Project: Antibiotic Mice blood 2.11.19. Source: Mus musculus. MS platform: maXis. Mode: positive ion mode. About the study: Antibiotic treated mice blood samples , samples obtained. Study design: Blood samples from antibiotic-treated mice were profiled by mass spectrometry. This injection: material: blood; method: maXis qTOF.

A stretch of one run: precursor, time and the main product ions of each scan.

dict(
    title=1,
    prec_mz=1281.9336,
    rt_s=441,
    peaks=[(104.1068,65),(184.0738,368),(524.3682,970),(525.3744,191),(526.3772,75),(546.3627,62),(758.4705,27),(758.5638,494),(759.5721,155),(760.5864,134),(761.6014,45),(762.5941,52),(861.6531,52),(1281.9366,999)]
)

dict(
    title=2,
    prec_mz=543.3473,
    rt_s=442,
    peaks=[(104.1068,828),(105.1072,56),(146.9823,36),(184.0726,55),(240.0993,36),(341.3072,170),(465.2350,24),(487.1765,32),(487.2794,999),(488.2831,44),(506.3664,105),(507.3742,33),(514.3048,28),(543.3517,79)]
)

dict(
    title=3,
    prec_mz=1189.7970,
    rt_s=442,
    peaks=[(104.1084,149),(184.0723,577),(524.3705,999),(525.3729,335),(526.3631,50),(546.3570,113),(547.3555,57),(664.3851,32),(664.4663,31),(665.3939,46),(666.4285,510),(667.4431,169),(668.4279,78),(1189.7909,689)]
)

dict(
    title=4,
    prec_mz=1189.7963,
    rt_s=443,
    peaks=[(104.1042,146),(105.1114,68),(184.0740,219),(185.0791,58),(524.3736,999),(525.3748,218),(526.3530,51),(527.3817,59),(546.3429,181),(666.4398,407),(667.4312,135),(668.4252,58),(1101.5909,52),(1189.7968,263)]
)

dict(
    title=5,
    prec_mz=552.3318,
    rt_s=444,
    peaks=[(104.1080,223),(107.0896,61),(184.0724,999),(185.0752,141),(281.9998,71),(300.0079,107),(341.2808,55),(342.3021,69),(400.0641,56),(506.3588,232),(523.2119,62),(524.3691,218),(525.3679,120),(550.3912,55)]
)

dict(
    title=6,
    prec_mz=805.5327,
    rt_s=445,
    peaks=[(104.1047,44),(184.0717,999),(185.0569,40),(313.2787,46),(546.3411,56),(623.5110,73),(721.3024,44),(789.5060,50),(802.5945,61),(805.5314,46)]
)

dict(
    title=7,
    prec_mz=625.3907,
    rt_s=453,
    peaks=[(184.0729,999),(185.0764,105),(289.9385,29),(331.9532,28),(413.9691,32),(476.0078,41),(477.9907,37),(539.9948,64),(540.0227,64),(541.0095,34),(558.0169,36),(622.0298,639),(623.0327,168),(625.3894,31)]
)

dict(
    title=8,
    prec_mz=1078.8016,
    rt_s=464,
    peaks=[(147.9905,48),(184.0716,217),(721.4821,179),(722.4772,56),(780.3669,52),(780.4488,72),(780.5493,999),(781.5496,447),(782.5567,332),(783.5527,76),(784.5884,47),(820.3839,49)]
)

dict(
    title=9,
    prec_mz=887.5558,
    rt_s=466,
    peaks=[(97.1012,29),(104.1115,38),(184.0724,999),(185.0764,49),(186.0752,46),(239.2361,37),(277.2026,39),(341.3040,123),(596.2215,31),(627.5352,161),(628.5253,31),(662.4959,29),(673.4217,30),(870.5698,30)]
)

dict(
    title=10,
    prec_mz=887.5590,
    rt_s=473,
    peaks=[(109.0962,84),(117.0733,57),(179.1107,50),(184.0736,999),(185.0791,159),(189.1657,46),(341.2990,177),(342.3044,57),(507.4030,50),(522.3678,51),(587.2566,53),(627.4179,60),(627.5367,277),(628.5336,105)]
)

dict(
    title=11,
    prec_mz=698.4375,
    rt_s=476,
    peaks=[(86.0969,76),(131.0845,46),(146.9819,142),(173.1134,41),(184.0725,999),(185.0727,50),(186.0741,57),(335.1252,41),(439.3333,53),(515.3637,166),(516.3788,86),(517.3828,41),(639.3723,44),(698.4411,62)]
)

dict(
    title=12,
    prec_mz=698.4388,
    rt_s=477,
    peaks=[(109.0982,28),(144.0662,33),(146.9825,45),(184.0737,999),(231.1934,29),(507.3640,29),(515.3170,44),(515.3719,230),(516.3383,42),(516.3754,60),(519.3568,37),(639.3624,121),(640.3500,64),(641.3492,33)]
)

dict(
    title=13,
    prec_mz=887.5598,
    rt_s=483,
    peaks=[(86.0969,32),(104.1061,39),(109.1032,29),(184.0724,999),(185.0776,105),(186.0730,48),(203.1749,48),(267.2723,50),(283.0307,35),(339.2968,55),(341.3128,139),(627.5327,165),(628.5338,72),(703.4795,30)]
)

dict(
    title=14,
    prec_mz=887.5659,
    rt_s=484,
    peaks=[(104.1064,67),(130.0764,27),(184.0728,999),(185.0735,59),(293.9768,31),(305.9763,26),(313.2782,28),(341.3027,112),(342.3083,32),(361.2607,31),(478.3340,27),(626.5228,28),(627.5450,107),(777.3953,25)]
)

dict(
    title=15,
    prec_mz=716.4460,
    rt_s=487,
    peaks=[(86.0994,34),(146.9804,50),(184.0727,999),(185.0782,34),(531.3634,110),(532.3758,33),(533.3827,211),(534.3792,66),(655.3572,67),(657.3707,139),(658.3677,48),(714.4342,32),(716.4473,69)]
)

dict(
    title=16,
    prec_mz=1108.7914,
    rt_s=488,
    peaks=[(721.4789,66),(722.4794,25),(723.4899,22),(780.5512,999),(781.5563,442),(782.5671,318),(783.5682,78),(784.5848,35)]
)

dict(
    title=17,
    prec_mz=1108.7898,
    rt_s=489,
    peaks=[(146.9793,40),(151.0361,28),(184.0699,36),(502.3305,34),(549.0446,25),(597.4709,26),(721.4814,81),(722.4796,64),(780.5527,999),(781.5533,424),(782.4439,25),(782.5634,333),(783.5633,93),(784.5715,87)]
)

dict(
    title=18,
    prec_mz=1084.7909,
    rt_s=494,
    peaks=[(86.0952,22),(184.0715,22),(721.4835,107),(722.4975,26),(723.5108,24),(756.5600,23),(780.5490,999),(781.5523,506),(782.4483,23),(782.5616,360),(783.5733,159),(784.5684,53)]
)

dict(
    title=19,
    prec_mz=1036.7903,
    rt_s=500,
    peaks=[(146.9797,55),(184.0696,37),(573.4774,36),(574.4882,36),(697.4817,119),(698.4811,64),(754.5276,21),(756.5518,999),(757.4697,24),(757.5557,376),(758.5588,78)]
)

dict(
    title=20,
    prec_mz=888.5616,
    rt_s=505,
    peaks=[(136.1199,35),(167.0709,48),(184.0725,999),(185.0747,172),(204.1825,37),(278.0426,38),(339.2820,44),(341.3119,132),(399.1866,42),(627.5316,176),(628.5291,42),(629.4947,38),(834.4812,37),(888.5604,74)]
)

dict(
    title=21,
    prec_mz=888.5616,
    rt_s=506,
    peaks=[(120.0443,39),(145.1005,42),(184.0732,999),(185.0687,72),(204.1796,37),(341.3018,211),(342.3093,49),(536.2569,54),(626.5339,38),(627.5355,138),(628.5037,45),(628.5462,78),(886.5203,59),(888.5569,64)]
)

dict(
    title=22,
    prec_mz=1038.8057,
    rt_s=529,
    peaks=[(146.9816,32),(697.4753,104),(698.4908,47),(756.4385,39),(756.5483,999),(757.4625,29),(757.5530,446),(758.5572,95)]
)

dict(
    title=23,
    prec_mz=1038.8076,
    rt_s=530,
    peaks=[(146.9789,59),(249.1598,26),(551.4995,27),(697.4831,106),(698.4683,40),(756.4044,32),(756.5496,999),(757.4605,30),(757.5551,380),(758.5610,149)]
)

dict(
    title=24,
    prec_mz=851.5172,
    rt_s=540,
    peaks=[(125.0010,30),(171.0796,29),(184.0736,999),(185.0728,64),(268.0036,103),(283.9989,180),(285.0001,28),(323.0062,28),(357.2313,25),(551.3742,38),(551.5004,45),(667.4475,35),(791.4474,32),(835.4741,29)]
)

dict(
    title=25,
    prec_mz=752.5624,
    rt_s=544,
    peaks=[(146.9813,281),(175.1368,68),(184.0706,999),(185.0690,70),(187.1034,63),(189.1637,64),(199.1209,64),(326.2411,74),(361.2386,76),(361.2716,234),(500.3263,58),(573.4890,108),(697.3450,58),(697.4765,134)]
)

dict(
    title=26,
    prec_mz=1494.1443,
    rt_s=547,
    peaks=[(184.0720,502),(734.5726,444),(735.5687,216),(736.5820,66),(748.5914,65),(758.5735,113),(760.5847,248),(761.5806,62),(1490.3932,50),(1491.8102,52),(1492.1079,194),(1492.1711,181),(1494.1498,999)]
)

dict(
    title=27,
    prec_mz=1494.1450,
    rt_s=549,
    peaks=[(184.0727,529),(734.5642,296),(735.5685,69),(736.5518,42),(758.5660,48),(760.5808,135),(761.5856,89),(762.5979,143),(772.5790,42),(783.5664,37),(842.4847,36),(1492.1155,229),(1492.1824,160),(1494.1497,999)]
)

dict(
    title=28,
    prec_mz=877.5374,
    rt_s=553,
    peaks=[(184.0746,999),(185.0777,124),(268.0119,293),(283.9971,341),(285.0001,65),(285.9991,75),(324.0194,75),(325.0002,107),(478.3590,68),(575.4994,67),(577.5184,133),(578.5403,66),(600.5037,92),(874.5828,63)]
)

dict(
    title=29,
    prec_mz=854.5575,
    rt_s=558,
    peaks=[(137.1341,25),(184.0241,26),(184.0738,999),(185.0760,120),(268.0123,56),(282.9809,45),(283.9987,190),(305.9806,98),(322.0137,40),(323.0207,50),(552.5065,29),(564.2517,28),(852.5422,31),(854.5600,30)]
)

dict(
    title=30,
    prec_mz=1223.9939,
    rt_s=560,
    peaks=[(184.0709,86),(423.2130,27),(423.3235,999),(424.3264,276),(425.3282,61),(441.3319,274),(442.3377,67),(823.4981,21),(823.6587,146),(823.7279,43),(824.6531,95),(825.6613,58),(826.6262,21)]
)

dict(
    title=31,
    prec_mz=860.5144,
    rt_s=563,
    peaks=[(86.0953,41),(113.0617,59),(161.1155,41),(184.0728,999),(185.0780,89),(267.9998,117),(269.0089,41),(283.9979,420),(284.9983,103),(305.9826,67),(577.5237,78),(586.2391,49),(856.5120,50),(856.5566,46)]
)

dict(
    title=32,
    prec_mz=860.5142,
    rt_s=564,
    peaks=[(104.1041,93),(184.0733,999),(185.0789,155),(268.0050,200),(281.9873,64),(283.9998,289),(285.0026,96),(305.9771,143),(308.2960,52),(313.2824,51),(322.0063,82),(674.5142,65),(675.5090,57),(857.5849,53)]
)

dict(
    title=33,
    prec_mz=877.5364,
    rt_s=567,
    peaks=[(184.0707,999),(239.2457,111),(265.9894,83),(268.0035,618),(269.0102,178),(282.0049,126),(283.9980,984),(284.9995,195),(305.9682,132),(322.0123,181),(323.0117,122),(325.0049,135),(577.5198,201),(578.5095,94)]
)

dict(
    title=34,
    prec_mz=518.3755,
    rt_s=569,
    peaks=[(145.0961,44),(249.0658,68),(305.1330,370),(306.1432,68),(361.1933,999),(362.1921,166),(363.2115,64),(401.3464,44),(417.2534,190),(418.2495,145),(419.2701,69)]
)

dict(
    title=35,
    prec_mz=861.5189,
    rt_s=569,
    peaks=[(50.9955,53),(184.0729,999),(185.0757,109),(262.9404,62),(268.0031,165),(281.9805,134),(283.9960,698),(284.9982,154),(308.2914,53),(322.0144,75),(577.5153,128),(578.5225,93),(600.4870,54),(603.5242,56)]
)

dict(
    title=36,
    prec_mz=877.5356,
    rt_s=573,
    peaks=[(184.0715,342),(265.9867,56),(268.0030,388),(269.0059,116),(281.9886,56),(283.9521,76),(283.9981,999),(285.0003,171),(285.9936,52),(305.9863,75),(322.0208,195),(575.5024,62),(577.5222,195),(579.5218,61)]
)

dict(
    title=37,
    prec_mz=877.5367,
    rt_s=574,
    peaks=[(104.1049,78),(184.0737,566),(266.0029,93),(268.0027,999),(269.0066,203),(281.9974,95),(283.9961,911),(284.9978,310),(305.9850,113),(322.0107,287),(325.0042,82),(562.2852,66),(577.5194,278),(578.5298,79)]
)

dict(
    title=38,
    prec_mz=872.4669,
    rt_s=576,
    peaks=[(184.0735,999),(185.0736,94),(268.0031,142),(282.0029,85),(283.9991,138),(295.0337,55),(573.4816,63),(577.5158,109),(713.2532,63)]
)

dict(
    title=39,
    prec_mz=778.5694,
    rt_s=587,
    peaks=[(91.0521,33),(125.0040,40),(143.0854,35),(146.9643,57),(146.9828,264),(184.0736,999),(198.0836,36),(340.2997,38),(385.2778,42),(386.2837,46),(387.2906,38),(460.1732,48),(599.5131,119),(723.4839,38)]
)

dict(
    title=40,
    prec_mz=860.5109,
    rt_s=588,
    peaks=[(184.0727,999),(185.0763,106),(265.9862,63),(268.0032,494),(269.0009,142),(281.9807,107),(282.9786,58),(284.0003,895),(285.0061,68),(286.9918,63),(305.9776,225),(322.0110,288),(323.0126,54),(577.5110,172)]
)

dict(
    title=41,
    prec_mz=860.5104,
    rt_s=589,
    peaks=[(184.0706,738),(207.9915,85),(265.9999,83),(266.9954,78),(268.0037,407),(269.0050,198),(283.9615,82),(283.9989,999),(285.0015,152),(286.0010,104),(305.9835,184),(322.0188,275),(577.5150,194),(578.5364,93)]
)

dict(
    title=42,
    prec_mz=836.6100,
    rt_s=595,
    peaks=[(107.0860,21),(146.9799,27),(184.0061,25),(184.0731,999),(185.0762,71),(268.0027,107),(268.9977,23),(270.0069,20),(284.0016,105),(285.0002,36),(551.4963,36),(649.5245,30),(651.5317,32),(652.5469,26)]
)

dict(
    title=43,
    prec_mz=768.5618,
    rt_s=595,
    peaks=[(123.1202,71),(184.0742,999),(185.0731,129),(186.0780,146),(187.0758,68),(213.1702,53),(297.2078,66),(341.2945,80),(627.5267,116),(764.6114,85)]
)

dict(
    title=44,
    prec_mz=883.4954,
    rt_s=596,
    peaks=[(93.0614,86),(184.0691,202),(239.2393,92),(268.0081,134),(269.0045,97),(283.9980,360),(285.0012,159),(303.9982,85),(305.9311,124),(305.9798,999),(306.9727,173),(307.9813,78),(580.5107,130),(883.5004,242)]
)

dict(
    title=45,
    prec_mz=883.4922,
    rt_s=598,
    peaks=[(104.1057,68),(184.0737,148),(268.0009,153),(269.0042,77),(283.9980,215),(285.0036,132),(285.9950,70),(305.9808,999),(306.9825,162),(307.9705,58),(322.0098,127),(586.1783,53),(607.2843,72),(883.4789,159)]
)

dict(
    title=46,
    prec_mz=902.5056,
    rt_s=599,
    peaks=[(153.1297,78),(165.1266,76),(184.0734,472),(185.0749,104),(268.0035,413),(275.1962,65),(283.9991,999),(293.2206,118),(305.9776,144),(324.0195,77),(325.0034,166),(577.5278,148),(586.2860,74),(605.4828,85)]
)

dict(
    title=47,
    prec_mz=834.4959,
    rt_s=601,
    peaks=[(184.0346,59),(184.0736,999),(266.0125,56),(268.0016,214),(282.0050,57),(283.9652,73),(283.9953,418),(284.9977,96),(322.0168,70),(551.5028,82),(578.2624,67),(651.5396,124),(653.5375,61),(832.5853,85)]
)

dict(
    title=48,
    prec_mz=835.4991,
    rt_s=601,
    peaks=[(184.0310,45),(184.0728,999),(267.9760,40),(268.0051,254),(283.9975,324),(284.9984,62),(551.5031,89),(578.2565,74),(578.5493,43),(583.4099,40),(649.6129,38),(651.5366,122),(652.5276,52),(835.5004,48)]
)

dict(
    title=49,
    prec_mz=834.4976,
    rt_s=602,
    peaks=[(184.0732,999),(266.0006,62),(268.0055,174),(283.9970,477),(284.9956,155),(321.9917,58),(323.0147,76),(524.3673,56),(551.4976,106),(552.5145,65),(578.2523,73),(649.5412,61),(652.5049,66),(834.5021,84)]
)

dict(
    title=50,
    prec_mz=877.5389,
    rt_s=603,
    peaks=[(184.0718,140),(265.9900,85),(268.0046,533),(269.0061,169),(281.9787,97),(283.9976,999),(284.9984,133),(322.0108,194),(506.2331,56),(562.2719,72),(577.5207,272),(578.2527,69),(578.5135,85),(579.5518,53)]
)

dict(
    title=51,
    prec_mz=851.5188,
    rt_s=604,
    peaks=[(184.0734,546),(268.0045,225),(269.0019,198),(283.9996,999),(284.9920,210),(293.9768,110),(303.9838,103),(305.9788,131),(320.0144,155),(322.0110,298),(551.5114,350),(552.4985,136),(575.5096,106),(578.2507,108)]
)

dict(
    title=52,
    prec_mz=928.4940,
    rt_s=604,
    peaks=[(104.1058,107),(184.0743,999),(185.0741,53),(266.9996,51),(282.0058,63),(283.9952,312),(305.9733,61),(306.9854,75),(355.0799,60),(563.2614,50),(592.2711,49),(760.5909,171),(782.5799,96),(882.4835,68)]
)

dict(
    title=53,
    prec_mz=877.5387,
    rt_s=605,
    peaks=[(184.0756,94),(266.0020,52),(268.0032,518),(269.0043,103),(282.0003,62),(283.9985,999),(285.0009,205),(285.9982,66),(303.9816,73),(322.0153,245),(478.3255,65),(577.5161,323),(578.5183,116),(586.2564,66)]
)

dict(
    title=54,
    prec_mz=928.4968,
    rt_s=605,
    peaks=[(184.0723,999),(234.1643,49),(268.0016,50),(282.0060,61),(284.0030,184),(284.9967,73),(293.2152,39),(305.9877,72),(359.0386,47),(591.2617,57),(723.4729,45),(760.5740,116),(783.5680,63),(882.4799,59)]
)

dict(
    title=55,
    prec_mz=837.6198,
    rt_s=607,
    peaks=[(184.0386,50),(184.0729,999),(185.0716,104),(267.9971,28),(283.9972,151),(323.0167,42),(551.5027,32),(552.5205,34),(652.5562,31),(723.5104,29),(776.6216,28),(835.6144,32),(835.6719,26),(837.6208,38)]
)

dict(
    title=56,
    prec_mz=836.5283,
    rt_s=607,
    peaks=[(184.0729,999),(267.9972,235),(283.9945,508),(284.9948,126),(285.9917,69),(385.2684,70),(551.5055,181),(576.5060,62),(579.2424,69),(651.5474,187),(832.5875,65),(833.5512,96),(834.5793,194),(834.6259,263)]
)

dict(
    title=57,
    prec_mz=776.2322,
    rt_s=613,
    peaks=[(167.0559,166),(184.0734,317),(223.0642,357),(285.0080,178),(297.0836,247),(299.0587,356),(355.0699,999),(356.0688,517),(357.0621,232),(359.0276,557),(360.0236,178),(371.1000,508),(429.0867,256),(430.0952,188)]
)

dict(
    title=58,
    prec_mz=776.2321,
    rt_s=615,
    peaks=[(184.0736,608),(223.0627,688),(239.0950,168),(285.0134,251),(297.0842,205),(299.0627,524),(300.0626,213),(355.0703,999),(356.0741,345),(359.0287,341),(371.0999,584),(372.1057,189),(429.0850,181),(445.1231,197)]
)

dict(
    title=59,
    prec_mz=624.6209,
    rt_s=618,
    peaks=[(182.9653,31),(264.2672,95),(293.2198,35),(331.9534,63),(333.9463,29),(393.9590,40),(413.9597,42),(455.9887,29),(478.9791,50),(540.0149,188),(541.0031,30),(558.0221,46),(622.0281,999),(623.0323,160)]
)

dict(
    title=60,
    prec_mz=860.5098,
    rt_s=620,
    peaks=[(146.9812,85),(184.0708,376),(264.2726,74),(265.2533,78),(265.9874,97),(268.0062,376),(281.9878,152),(283.9987,999),(284.9955,136),(286.0085,81),(305.9790,104),(306.9803,141),(322.0135,185),(577.5183,125)]
)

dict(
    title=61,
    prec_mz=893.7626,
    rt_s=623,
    peaks=[(164.1165,54),(165.0929,206),(177.0864,34),(275.1955,37),(279.2245,43),(283.9878,37),(326.9976,37),(373.3001,43),(429.3724,999),(430.3712,245),(431.3171,40),(431.3854,61),(577.5034,43),(591.4894,39)]
)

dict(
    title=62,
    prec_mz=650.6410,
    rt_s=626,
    peaks=[(133.0600,52),(211.1197,69),(252.2676,75),(264.2656,999),(265.2694,204),(282.2813,171),(311.3119,59)]
)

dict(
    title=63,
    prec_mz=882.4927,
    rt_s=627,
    peaks=[(102.0768,37),(104.1064,61),(184.0722,69),(268.0010,205),(269.0035,70),(283.9967,338),(284.9910,43),(285.9981,81),(305.9122,42),(305.9806,999),(306.9754,94),(322.0085,52),(578.5307,81),(882.4818,112)]
)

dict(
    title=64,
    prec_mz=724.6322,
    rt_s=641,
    peaks=[(119.0857,294),(129.0496,34),(133.0670,36),(184.0728,999),(262.2534,149),(264.2641,71),(282.2769,45),(369.3521,138),(495.2625,55),(663.4570,48),(672.6183,36),(681.4708,45),(722.5500,164),(724.6264,38)]
)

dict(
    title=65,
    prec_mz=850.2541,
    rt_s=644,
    peaks=[(223.0637,175),(281.0491,141),(284.0048,136),(299.0614,467),(355.0705,999),(356.0708,198),(357.0749,250),(359.0276,188),(360.0281,139),(371.1030,273),(372.1044,174),(373.0945,187),(429.0841,123),(445.1258,170)]
)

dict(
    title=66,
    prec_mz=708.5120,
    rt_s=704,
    peaks=[(184.0729,48),(439.2051,66),(495.2636,581),(496.2719,133),(551.3266,999),(552.3336,286),(553.3077,50),(553.3365,74),(607.3242,51),(607.3921,705),(608.3933,338),(609.3920,99),(663.4569,450),(664.4636,229)]
)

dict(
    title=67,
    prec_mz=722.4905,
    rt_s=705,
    peaks=[(184.0727,200),(439.2090,91),(495.2648,884),(496.2576,156),(551.2711,103),(551.3272,907),(552.3315,546),(553.3448,103),(607.3882,999),(608.3961,539),(609.3836,174),(663.4535,345),(664.4592,358),(685.4340,871)]
)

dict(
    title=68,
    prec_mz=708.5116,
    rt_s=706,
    peaks=[(341.2074,40),(439.1990,78),(495.2649,783),(496.2693,247),(497.2740,56),(551.3278,999),(552.3315,289),(553.3343,66),(607.3870,851),(608.3958,321),(609.3962,88),(663.4529,544),(664.4535,194),(665.4655,61)]
)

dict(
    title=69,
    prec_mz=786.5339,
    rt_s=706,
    peaks=[(122.0952,54),(123.0926,50),(124.0865,999),(125.0874,72),(146.9812,134),(184.0726,623),(495.2661,100),(551.3299,151),(552.3351,55),(607.3915,278),(608.3889,89),(663.4540,221),(664.4573,113),(783.5764,47)]
)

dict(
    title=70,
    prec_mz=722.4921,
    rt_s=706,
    peaks=[(439.2036,87),(495.2649,650),(496.2625,154),(497.2675,45),(551.3278,999),(552.3285,354),(553.3414,88),(607.3908,877),(608.3907,500),(609.3992,128),(663.4568,545),(664.4552,281),(665.4473,56),(685.4355,549)]
)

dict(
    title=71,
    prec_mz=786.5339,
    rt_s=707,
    peaks=[(122.0969,38),(123.0917,71),(124.0869,999),(125.0900,95),(146.9823,86),(184.0730,309),(495.2652,99),(496.2664,40),(551.3273,182),(552.3363,64),(607.3903,184),(608.4011,61),(663.4524,123),(664.4531,59)]
)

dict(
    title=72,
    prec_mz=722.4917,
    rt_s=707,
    peaks=[(439.2048,84),(495.2680,689),(496.2690,239),(497.2749,35),(551.3304,999),(552.3334,366),(553.3393,48),(607.3935,887),(608.3973,343),(609.4061,84),(663.4520,417),(664.4579,202),(665.4671,51),(685.4401,322)]
)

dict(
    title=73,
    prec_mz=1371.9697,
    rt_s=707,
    peaks=[(247.1622,49),(663.4482,201),(664.3848,41),(664.4695,100),(665.4627,68),(708.5060,999),(709.5172,382),(710.5096,142)]
)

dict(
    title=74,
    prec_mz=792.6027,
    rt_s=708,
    peaks=[(85.0742,40),(124.0887,182),(125.0882,154),(126.0901,82),(127.0854,42),(128.0972,55),(129.1015,142),(130.1596,483),(132.0969,40),(132.1668,40),(184.0718,999),(185.0768,137),(495.2652,41),(790.5568,53)]
)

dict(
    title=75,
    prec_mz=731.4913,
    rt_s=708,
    peaks=[(184.0718,999),(277.2103,22),(280.1200,22),(669.3158,22),(686.4327,166),(687.4399,152),(688.3743,21),(688.4528,47),(689.4644,35)]
)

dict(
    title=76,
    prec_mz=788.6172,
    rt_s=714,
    peaks=[(124.0858,124),(146.9824,41),(184.0266,32),(184.0728,999),(185.0760,107),(186.0722,26),(551.3293,26),(552.3322,30),(607.4014,59),(608.3953,29),(663.4758,40)]
)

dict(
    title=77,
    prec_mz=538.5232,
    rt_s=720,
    peaks=[(181.0300,58),(252.2656,89),(253.2606,78),(256.2599,76),(264.2708,999),(265.2735,184),(282.2800,233),(283.2746,51)]
)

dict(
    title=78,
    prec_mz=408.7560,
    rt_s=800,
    peaks=[(125.0006,522),(163.0145,696),(170.9953,288),(174.9882,552),(181.0277,281),(184.0729,999),(185.0121,527),(189.0040,910),(190.9983,308),(199.0029,273),(199.0233,290),(201.0266,324),(203.0208,539),(337.1789,296)]
)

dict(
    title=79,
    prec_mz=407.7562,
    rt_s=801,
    peaks=[(86.0968,493),(124.9979,397),(163.0136,927),(174.9896,398),(181.0304,426),(184.0720,934),(185.0092,557),(189.0037,569),(199.0255,354),(203.0218,324),(335.1631,622),(336.1693,278),(337.1772,634),(355.1889,999)]
)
